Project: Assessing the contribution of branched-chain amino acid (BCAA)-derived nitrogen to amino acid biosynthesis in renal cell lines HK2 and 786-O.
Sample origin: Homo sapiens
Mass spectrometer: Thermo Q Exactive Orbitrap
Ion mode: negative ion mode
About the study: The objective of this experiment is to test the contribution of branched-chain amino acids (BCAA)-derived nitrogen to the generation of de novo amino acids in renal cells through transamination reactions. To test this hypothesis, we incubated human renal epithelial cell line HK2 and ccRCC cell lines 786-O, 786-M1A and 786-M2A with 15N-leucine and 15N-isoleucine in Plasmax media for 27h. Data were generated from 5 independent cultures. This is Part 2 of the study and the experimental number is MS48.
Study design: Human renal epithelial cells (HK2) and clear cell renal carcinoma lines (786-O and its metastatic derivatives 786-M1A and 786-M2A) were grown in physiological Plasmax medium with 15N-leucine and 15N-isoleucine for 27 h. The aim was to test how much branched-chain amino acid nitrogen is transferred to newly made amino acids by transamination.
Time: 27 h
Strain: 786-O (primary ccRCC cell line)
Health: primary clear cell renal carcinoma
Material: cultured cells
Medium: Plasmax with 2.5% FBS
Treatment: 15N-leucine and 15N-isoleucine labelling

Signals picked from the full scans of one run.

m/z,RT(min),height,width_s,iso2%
213.016,9.52,1.6e5,19,-
442.166,9.52,1.0e5,20,-
175.060,9.52,8.0e4,84,-
187.060,9.52,7.8e4,67,-
130.057,9.52,7.6e4,11,-
136.051,9.52,7.4e4,11,-
94.977,9.52,7.3e4,44,-
288.119,9.54,8.2e5,16,-
328.026,9.54,7.6e5,28,-
103.999,9.54,5.1e5,13,-
331.113,9.54,4.3e5,24,-
155.059,9.54,3.7e5,25,-
76.970,9.54,3.1e5,6,-
93.045,9.54,2.6e5,20,-
324.057,9.54,2.3e5,15,-
162.076,9.54,1.3e5,15,-
88.048,9.54,1.0e5,16,-
471.146,9.54,8.9e4,14,-
671.283,9.54,8.3e4,10,-
295.101,9.54,7.9e4,26,-
318.154,9.54,7.5e4,19,-
144.066,9.54,5.3e4,24,-
423.156,9.54,4.9e4,20,-
95.980,9.56,4.7e5,15,-
176.043,9.56,4.3e5,35,-
112.051,9.56,3.5e5,40,-
171.066,9.56,2.4e5,122,-
411.164,9.56,2.3e5,16,-
318.079,9.56,9.7e4,16,-
167.011,9.56,8.4e4,16,-
277.143,9.56,7.3e4,52,-
88.037,9.56,7.2e4,6,-
318.037,9.56,6.3e4,15,-
352.082,9.56,5.9e4,12,-
105.936,9.58,5.1e5,19,-
230.019,9.58,3.7e5,19,-
428.108,9.58,3.5e5,11,-
152.995,9.58,2.4e5,21,-
159.066,9.58,1.5e5,119,-
360.068,9.58,1.5e5,20,-
316.116,9.58,1.4e5,19,-
78.959,9.58,1.3e5,17,-
644.266,9.58,1.2e5,16,-
409.146,9.58,1.1e5,16,-
359.072,9.58,5.2e4,17,-
219.208,9.58,5.0e4,35,-
577.110,9.58,5.0e4,7,-
226.048,9.60,8.6e5,19,-
302.100,9.60,5.4e5,19,-
219.003,9.60,2.0e5,16,-
114.936,9.60,2.0e5,10,-
402.077,9.60,1.7e5,19,-
513.196,9.60,1.7e5,11,-
154.081,9.60,1.5e5,25,-
254.988,9.60,1.5e5,17,-
125.000,9.60,1.4e5,17,-
258.037,9.60,1.0e5,12,-
78.958,9.60,1.0e5,20,-
223.133,9.60,9.9e4,181,-
226.963,9.60,9.7e4,15,-
154.070,9.60,9.1e4,17,-
236.977,9.60,7.6e4,16,-
299.100,9.60,7.5e4,15,-
103.003,9.60,7.0e4,40,-
354.071,9.60,6.4e4,12,-
79.526,9.60,5.9e4,15,-
253.986,9.60,5.5e4,7,-
93.018,9.60,5.4e4,11,-
227.128,9.60,4.8e4,56,-
105.055,9.60,4.7e4,39,-
242.079,9.62,3.6e5,18,-
137.035,9.62,2.0e5,28,-
300.084,9.62,2.0e5,16,-
181.026,9.62,1.8e5,17,-
253.957,9.62,1.0e5,31,-
292.071,9.62,9.3e4,14,-
244.118,9.62,8.6e4,31,-
120.045,9.62,8.5e4,90,-
149.060,9.62,6.7e4,83,-
728.246,9.62,5.6e4,5,-
442.123,9.62,4.9e4,15,-
340.077,9.64,2.6e5,19,-
193.034,9.64,2.4e5,28,-
381.109,9.64,2.0e5,23,-
575.197,9.64,1.8e5,14,-
282.091,9.64,1.3e5,19,-
262.144,9.64,1.2e5,67,-
173.081,9.64,5.1e4,34,-
122.024,9.64,4.9e4,54,-
90.971,9.66,6.7e5,17,-
96.969,9.66,5.9e5,21,-
151.039,9.66,1.4e5,206,-
365.114,9.66,1.0e5,11,-
597.179,9.66,9.8e4,14,-
228.064,9.66,8.6e4,15,-
332.116,9.66,6.3e4,16,-
493.127,9.66,6.1e4,10,-
158.082,9.66,4.9e4,9,-
261.063,9.69,2.6e5,12,-
207.003,9.69,1.3e5,19,-
420.117,9.69,1.1e5,14,-
307.165,9.69,6.0e4,7,-
108.012,9.71,8.3e5,15,-
285.063,9.71,4.0e5,12,-
288.075,9.71,1.1e5,14,-
283.973,9.71,8.6e4,12,-
282.976,9.71,8.0e4,14,-
154.082,9.71,7.6e4,9,-
255.008,9.71,7.3e4,15,-
219.142,9.71,5.1e4,37,-
281.977,9.73,7.9e5,12,-
239.013,9.73,7.8e4,7,-
113.060,9.73,7.4e4,200,-
232.980,9.73,5.3e4,16,-
147.029,9.75,2.8e5,67,-
359.954,9.75,1.4e5,11,-
214.970,9.75,7.8e4,21,-
446.041,9.75,6.8e4,18,-
148.004,9.75,6.4e4,16,-
94.971,9.75,5.5e4,42,-
95.980,9.77,5.0e5,34,-
219.165,9.77,7.9e4,13,-
347.102,9.77,6.1e4,67,-
217.057,9.77,5.3e4,15,-
114.901,9.77,5.2e4,26,-
173.957,9.79,6.5e5,11,4
239.039,9.79,3.7e5,35,-
76.970,9.79,3.4e5,31,-
133.087,9.79,5.6e4,24,-
138.019,9.81,6.7e5,9,-
374.093,9.81,8.4e4,18,-
375.949,9.81,5.7e4,19,-
117.928,9.83,1.2e5,20,-
206.949,9.83,6.1e4,18,-
228.931,9.87,2.5e5,14,-
128.035,9.87,2.3e5,6,-
334.895,9.87,8.4e4,13,-
172.965,9.87,4.8e4,11,-
132.867,9.90,8.3e5,5,-
134.864,9.90,5.5e5,5,-
146.965,9.90,4.2e5,13,-
210.931,9.90,3.9e5,5,-
286.911,9.90,3.2e5,5,-
136.863,9.90,2.3e5,5,-
183.081,9.90,1.9e5,6,-
208.984,9.90,1.6e5,15,-
275.053,9.90,1.5e5,5,-
124.121,9.90,1.5e5,68,-
288.908,9.90,1.3e5,5,-
94.983,9.90,6.6e4,33,-
294.903,9.92,7.3e4,15,-
262.906,9.92,5.9e4,13,-
144.975,9.94,3.2e5,154,-
140.919,9.94,1.2e5,40,-
142.917,9.94,1.1e5,41,-
394.145,9.94,6.7e4,14,-
276.063,9.94,5.3e4,9,-
80.917,9.96,1.9e5,41,-
292.058,9.96,9.6e4,15,-
258.920,9.96,5.5e4,43,-
96.960,9.96,5.0e4,59,-
145.054,9.98,1.6e5,13,-
239.076,9.98,1.4e5,15,-
313.000,9.98,1.3e5,24,-
302.072,9.98,1.2e5,13,-
298.112,9.98,1.0e5,14,-
207.829,9.98,9.9e4,59,-
325.124,9.98,6.9e4,15,-
198.864,9.98,5.8e4,43,-
145.041,10.00,1.0e5,5,-
149.045,10.00,7.3e4,26,-
457.166,10.00,5.4e4,14,-
102.056,10.02,3.8e5,24,-
322.112,10.02,3.4e5,16,-
385.145,10.02,3.3e5,11,-
145.078,10.02,1.6e5,11,-
145.014,10.02,4.7e4,14,-
129.092,10.04,4.6e5,14,-
113.035,10.04,3.0e5,6,-
101.072,10.04,1.2e5,16,-
107.025,10.04,9.8e4,15,-
463.040,10.04,7.3e4,15,-
397.003,10.06,3.0e5,16,13
125.035,10.06,1.8e5,15,-
229.043,10.06,1.8e5,19,-
335.094,10.06,1.7e5,14,-
357.076,10.06,1.6e5,14,-
201.019,10.06,1.3e5,15,-
378.992,10.06,8.8e4,15,-
503.144,10.06,7.9e4,8,-
525.126,10.06,6.0e4,8,-
215.055,10.06,5.7e4,41,-
300.130,10.06,5.6e4,10,-
300.100,10.06,5.3e4,13,-
109.040,10.06,5.3e4,19,-
265.020,10.06,4.9e4,15,-
207.035,10.08,2.8e5,19,-
273.007,10.08,2.1e5,21,-
291.130,10.08,2.0e5,11,-
403.554,10.08,1.4e5,14,-
397.068,10.08,8.2e4,15,-
481.162,10.08,6.7e4,9,-
306.983,10.08,5.9e4,20,-
276.931,10.08,5.7e4,21,-
503.032,10.08,5.6e4,8,-
219.102,10.08,5.4e4,15,-
230.038,10.10,7.0e5,23,-
127.040,10.10,5.5e4,58,-
145.073,10.10,4.7e4,11,-
299.096,10.13,6.3e5,13,-
113.035,10.13,4.4e5,11,-
305.010,10.13,3.2e5,14,-
93.019,10.13,6.4e4,24,-
114.032,10.13,4.7e4,10,-
132.043,10.15,3.7e5,14,-
114.019,10.15,2.9e5,19,-
168.042,10.15,2.3e5,24,-
203.833,10.15,2.1e5,114,-
365.134,10.15,8.2e4,18,-
285.081,10.15,6.8e4,11,-
95.025,10.15,6.8e4,18,-
343.061,10.15,5.6e4,10,-
250.051,10.15,4.7e4,13,-
153.027,10.17,1.2e5,16,-
145.046,10.17,6.9e4,15,-
382.988,10.17,6.6e4,11,-
372.954,10.17,5.0e4,21,-
94.993,10.19,1.3e5,11,-
145.078,10.19,6.8e4,6,-
196.866,10.21,2.5e5,68,-
205.832,10.21,2.5e5,114,-
378.971,10.21,9.2e4,26,-
95.980,10.23,4.8e5,58,-
76.970,10.23,3.2e5,39,-
216.023,10.23,1.6e5,15,-
249.054,10.23,1.5e5,16,-
78.919,10.23,1.5e5,39,-
143.915,10.23,8.6e4,73,-
94.983,10.23,6.9e4,26,-
418.964,10.23,6.5e4,11,-
265.147,10.23,5.8e4,41,-
196.902,10.25,8.8e4,43,-
126.030,10.25,5.1e4,46,-
153.091,10.25,4.8e4,44,-
172.949,10.27,6.0e4,35,-
224.762,10.27,5.0e4,18,-
206.046,10.27,4.9e4,45,-
174.954,10.29,4.8e5,44,-
162.959,10.29,2.3e5,19,-
188.939,10.29,1.2e5,14,-
180.812,10.29,1.1e5,40,-
294.903,10.29,9.4e4,13,-
222.764,10.29,7.4e4,18,-
274.880,10.29,5.4e4,14,-
341.108,10.29,5.3e4,11,-
312.913,10.29,4.7e4,13,-
146.965,10.31,3.8e5,13,-
228.931,10.31,2.6e5,13,-
156.942,10.31,2.1e5,44,-
210.931,10.31,1.4e5,9,-
134.894,10.31,1.3e5,11,-
334.895,10.31,1.1e5,11,-
222.914,10.31,9.5e4,15,-
273.882,10.31,8.9e4,40,-
262.906,10.31,7.2e4,14,-
400.867,10.31,6.9e4,9,-
206.949,10.31,6.2e4,14,-
328.878,10.31,5.8e4,11,-
134.961,10.31,5.5e4,24,-
183.082,10.31,5.3e4,4,-
93.019,10.31,5.0e4,14,-
125.900,10.33,4.4e5,20,-
272.882,10.33,4.2e5,40,-
195.905,10.33,3.2e5,44,-
254.881,10.33,1.8e5,40,-
192.911,10.33,1.1e5,43,-
350.859,10.33,8.4e4,14,-
330.860,10.33,8.0e4,15,-
332.858,10.33,6.7e4,16,-
311.901,10.33,6.4e4,15,-
173.957,10.36,7.7e5,35,-
310.901,10.36,2.6e5,18,-
233.923,10.36,2.4e5,18,-
252.883,10.36,1.7e5,39,-
234.921,10.36,1.7e5,16,-
155.946,10.36,1.6e5,43,-
292.891,10.36,1.3e5,19,-
140.978,10.36,8.0e4,15,-
477.985,10.36,6.1e4,5,-
370.868,10.36,5.4e4,14,-
236.952,10.36,5.4e4,16,-
391.907,10.36,5.3e4,13,-
314.929,10.36,5.2e4,14,-
105.936,10.38,7.9e5,65,-
170.996,10.38,5.7e5,40,-
235.953,10.38,4.6e5,41,-
147.029,10.38,3.4e5,28,-
313.930,10.38,3.2e5,19,-
372.021,10.38,1.4e5,8,-
166.957,10.38,1.1e5,51,-
456.003,10.38,6.2e4,5,-
335.010,10.38,6.0e4,9,-
355.977,10.38,5.9e4,5,-
312.898,10.38,4.9e4,10,-
278.000,10.40,3.7e5,5,-
208.934,10.40,3.6e5,10,-
99.045,10.40,3.3e5,16,-
103.053,10.40,3.0e5,4,-
350.039,10.40,3.0e5,7,-
411.089,10.40,1.6e5,8,-
242.102,10.40,1.3e5,114,-
157.050,10.40,8.7e4,93,-
215.092,10.40,7.3e4,9,-
184.061,10.40,6.9e4,21,-
131.034,10.40,6.5e4,20,-
129.032,10.42,5.4e5,4,-
114.936,10.42,2.2e5,53,-
189.076,10.42,1.7e5,15,-
664.116,10.42,1.4e5,13,-
129.038,10.42,1.3e5,4,-
366.989,10.42,1.2e5,10,-
351.036,10.42,9.4e4,9,-
322.006,10.42,8.5e4,5,-
368.987,10.42,7.9e4,5,-
244.118,10.42,7.2e4,10,-
265.018,10.42,6.7e4,6,-
336.898,10.42,6.0e4,10,-
152.071,10.42,6.0e4,7,-
174.076,10.42,5.8e4,5,-
88.004,10.42,5.8e4,14,-
219.063,10.44,7.8e5,9,-
321.007,10.44,2.0e5,11,-
140.071,10.44,1.7e5,14,-
679.104,10.44,1.4e5,12,-
398.984,10.44,1.4e5,5,-
173.045,10.44,9.8e4,34,-
347.052,10.44,7.9e4,5,-
197.056,10.44,7.5e4,10,-
367.987,10.44,7.2e4,10,-
245.102,10.44,6.7e4,9,-
76.521,10.46,4.2e5,6,-
344.023,10.46,1.8e5,11,-
388.000,10.46,1.7e5,10,-
680.102,10.46,1.6e5,12,-
386.002,10.46,1.4e5,10,-
404.053,10.46,1.1e5,9,-
260.088,10.46,7.6e4,14,-
245.077,10.46,4.7e4,5,-
329.053,10.48,8.3e5,16,-
306.052,10.48,3.8e5,14,-
406.000,10.48,3.3e5,11,-
194.868,10.48,2.9e5,39,-
346.055,10.48,2.5e5,14,-
143.045,10.48,1.5e5,7,-
116.934,10.48,1.5e5,46,-
254.077,10.48,1.4e5,11,-
177.033,10.48,1.4e5,9,-
289.062,10.48,1.3e5,9,-
406.999,10.48,1.2e5,6,-
160.007,10.48,1.1e5,10,-
307.017,10.48,9.3e4,16,-
635.141,10.50,8.0e5,10,-
636.139,10.50,6.1e5,11,-
304.060,10.50,2.8e5,15,-
129.540,10.50,1.3e5,12,-
99.925,10.50,1.2e5,5,-
76.770,10.50,1.2e5,10,-
153.032,10.52,5.4e5,12,-
273.085,10.52,4.0e5,14,-
288.065,10.52,3.3e5,12,-
658.120,10.52,2.6e5,11,-
657.123,10.52,2.5e5,14,-
228.098,10.52,1.5e5,9,-
175.024,10.52,1.3e5,12,-
305.044,10.54,4.5e5,19,-
476.108,10.54,3.7e5,14,-
262.086,10.54,1.7e5,9,-
100.040,10.54,1.4e5,15,-
475.110,10.56,6.8e5,11,-
146.093,10.56,3.6e5,13,-
208.019,10.56,2.9e5,20,-
205.159,10.56,2.2e5,9,-
149.053,10.56,1.7e5,6,-
239.059,10.56,1.5e5,26,-
306.225,10.56,1.4e5,11,-
128.020,10.56,7.7e4,15,-
146.081,10.56,7.3e4,11,-
497.092,10.58,5.5e5,12,-
293.098,10.58,5.2e5,14,-
317.074,10.58,2.1e5,11,-
236.976,10.58,8.2e4,13,-
170.045,10.58,7.5e4,13,-
520.071,10.58,6.7e4,17,-
114.056,10.60,3.6e5,45,-
498.090,10.60,2.8e5,12,-
85.029,10.60,2.8e5,76,-
331.045,10.60,2.7e5,13,-
294.095,10.60,2.6e5,15,-
80.965,10.60,2.5e5,109,-
203.000,10.60,2.2e5,14,-
